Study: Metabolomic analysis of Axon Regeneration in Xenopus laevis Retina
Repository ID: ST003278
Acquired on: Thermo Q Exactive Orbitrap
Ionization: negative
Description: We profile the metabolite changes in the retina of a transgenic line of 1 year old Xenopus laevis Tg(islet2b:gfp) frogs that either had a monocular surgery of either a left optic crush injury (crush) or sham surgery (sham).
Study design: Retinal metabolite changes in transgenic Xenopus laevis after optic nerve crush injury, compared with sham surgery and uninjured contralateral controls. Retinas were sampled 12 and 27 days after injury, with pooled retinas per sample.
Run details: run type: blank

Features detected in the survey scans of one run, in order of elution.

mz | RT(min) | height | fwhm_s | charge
128.932 | 9.75 | 4.5e2 | 14 | -
87.696 | 9.77 | 7.4e2 | 31 | -
162.838 | 9.82 | 4.5e4 | 8 | -
256.049 | 9.82 | 9.8e2 | 5 | -
157.871 | 9.85 | 5.2e3 | 13 | -
221.800 | 9.85 | 1.9e3 | 13 | -
223.798 | 9.85 | 1.5e3 | 6 | -
178.880 | 9.88 | 2.7e3 | 19 | -
286.081 | 9.88 | 1.6e3 | 76 | -
107.955 | 9.88 | 5.3e2 | 8 | -
157.871 | 9.91 | 3.7e3 | 20 | -
134.865 | 9.93 | 1.3e4 | 12 | -
87.700 | 10.03 | 5.4e2 | 19 | -
105.018 | 10.06 | 2.1e4 | 9 | -
80.973 | 10.06 | 1.7e4 | 5 | -
82.971 | 10.06 | 6.7e3 | 6 | -
102.956 | 10.06 | 4.8e3 | 8 | -
87.701 | 10.08 | 5.5e2 | 14 | -
162.838 | 10.14 | 2.8e4 | 9 | -
92.006 | 10.14 | 8.0e3 | 9 | -
190.928 | 10.14 | 7.6e3 | 6 | -
188.971 | 10.14 | 5.7e3 | 8 | -
107.993 | 10.14 | 2.2e3 | 9 | -
170.943 | 10.14 | 2.2e3 | 8 | -
104.953 | 10.14 | 1.9e3 | 11 | -
84.950 | 10.14 | 1.9e3 | 13 | -
294.982 | 10.14 | 5.8e2 | 8 | -
202.948 | 10.14 | 3.7e2 | 16 | -
80.974 | 10.16 | 2.9e4 | 8 | -
119.034 | 10.16 | 1.5e4 | 5 | 1
158.978 | 10.16 | 4.8e3 | 6 | 1
92.927 | 10.16 | 1.6e3 | 11 | -
257.919 | 10.16 | 1.1e3 | 16 | -
311.169 | 10.16 | 8.4e2 | 13 | -
340.919 | 10.16 | 8.0e2 | 11 | -
789.285 | 10.16 | 7.7e2 | 36 | -
187.009 | 10.16 | 7.5e2 | 17 | -
228.994 | 10.16 | 7.3e2 | 17 | -
325.184 | 10.16 | 6.5e2 | 17 | -
177.865 | 10.16 | 3.8e2 | 13 | -
134.865 | 10.19 | 1.5e4 | 6 | -
91.002 | 10.24 | 4.0e4 | 6 | -
180.972 | 10.24 | 1.5e4 | 11 | -
127.000 | 10.24 | 1.2e4 | 11 | -
248.960 | 10.24 | 8.1e3 | 11 | -
128.958 | 10.24 | 4.6e3 | 11 | -
256.959 | 10.24 | 3.7e3 | 19 | -
316.948 | 10.24 | 3.2e3 | 6 | -
130.956 | 10.24 | 1.6e3 | 11 | -
226.966 | 10.24 | 1.6e3 | 24 | -
178.942 | 10.24 | 1.4e3 | 14 | -
324.946 | 10.24 | 1.3e3 | 17 | -
332.945 | 10.24 | 1.1e3 | 11 | -
114.989 | 10.24 | 1.1e3 | 17 | -
164.947 | 10.24 | 1.1e3 | 17 | -
310.931 | 10.24 | 1.0e3 | 17 | -
172.940 | 10.24 | 9.9e2 | 16 | -
174.864 | 10.24 | 9.9e2 | 17 | -
196.946 | 10.24 | 9.4e2 | 14 | -
137.008 | 10.24 | 8.5e2 | 13 | -
172.829 | 10.24 | 7.9e2 | 17 | -
206.944 | 10.24 | 7.9e2 | 17 | -
240.981 | 10.24 | 7.7e2 | 14 | -
188.932 | 10.24 | 7.5e2 | 13 | -
87.698 | 10.24 | 6.4e2 | 39 | -
171.870 | 10.24 | 5.9e2 | 16 | -
168.875 | 10.24 | 5.7e2 | 13 | -
184.959 | 10.24 | 5.1e2 | 11 | -
194.924 | 10.24 | 4.6e2 | 13 | -
144.893 | 10.24 | 3.9e2 | 11 | -
157.871 | 10.27 | 3.5e3 | 6 | -
789.226 | 10.27 | 5.3e2 | 13 | -
180.899 | 10.29 | 4.1e3 | 17 | -
104.953 | 10.29 | 2.1e3 | 11 | -
142.974 | 10.29 | 2.0e3 | 16 | -
174.955 | 10.32 | 2.6e4 | 9 | -
164.835 | 10.32 | 1.7e4 | 11 | -
119.034 | 10.32 | 1.7e4 | 5 | -
188.971 | 10.32 | 1.3e4 | 9 | -
190.928 | 10.32 | 9.9e3 | 14 | -
92.006 | 10.32 | 9.7e3 | 5 | -
170.870 | 10.32 | 9.2e3 | 13 | -
180.972 | 10.32 | 8.3e3 | 5 | -
204.943 | 10.32 | 6.5e3 | 19 | -
242.943 | 10.32 | 4.9e3 | 9 | -
82.953 | 10.32 | 4.3e3 | 8 | -
164.926 | 10.32 | 3.7e3 | 20 | -
189.931 | 10.32 | 3.6e3 | 22 | -
94.989 | 10.32 | 3.3e3 | 20 | -
212.979 | 10.32 | 2.9e3 | 9 | -
140.985 | 10.32 | 2.0e3 | 17 | -
96.959 | 10.32 | 1.9e3 | 24 | -
194.915 | 10.32 | 1.7e3 | 19 | -
119.946 | 10.32 | 1.3e3 | 16 | -
334.902 | 10.32 | 1.1e3 | 13 | -
178.976 | 10.32 | 4.3e2 | 14 | -
160.841 | 10.34 | 4.1e4 | 5 | -
134.864 | 10.34 | 3.2e4 | 11 | -
134.865 | 10.34 | 2.2e4 | 14 | -
172.867 | 10.34 | 5.7e3 | 20 | -
